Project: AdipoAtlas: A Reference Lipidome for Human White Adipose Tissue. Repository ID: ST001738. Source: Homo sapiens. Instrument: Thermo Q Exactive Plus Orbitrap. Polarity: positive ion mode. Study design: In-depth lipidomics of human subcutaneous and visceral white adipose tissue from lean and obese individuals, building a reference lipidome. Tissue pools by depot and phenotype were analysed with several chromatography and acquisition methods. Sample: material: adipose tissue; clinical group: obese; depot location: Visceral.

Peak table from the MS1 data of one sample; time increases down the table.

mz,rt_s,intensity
333.300,40,2.2e6
617.512,40,2.0e6
376.306,40,1.8e6
443.334,40,1.6e6
370.295,40,1.5e6
289.216,40,1.4e6
226.123,40,1.4e6
251.164,40,1.4e6
295.101,40,1.3e6
233.211,40,1.3e6
263.082,40,1.3e6
767.695,40,1.2e6
377.290,40,1.2e6
200.128,40,1.1e6
255.196,40,1.1e6
332.280,40,9.7e5
211.054,41,2.3e6
386.350,41,2.1e6
434.245,41,1.9e6
155.107,41,1.8e6
879.819,41,1.8e6
235.169,41,1.8e6
264.253,41,1.7e6
191.180,41,1.6e6
181.122,41,1.6e6
354.337,41,1.5e6
151.112,41,1.5e6
193.123,41,1.4e6
331.002,41,1.3e6
195.138,41,1.3e6
287.201,41,1.2e6
158.081,41,1.2e6
193.086,41,1.1e6
246.170,41,1.1e6
281.139,41,2.5e6
197.038,41,2.1e6
322.295,41,2.1e6
201.102,41,2.1e6
172.097,41,2.0e6
824.762,41,2.0e6
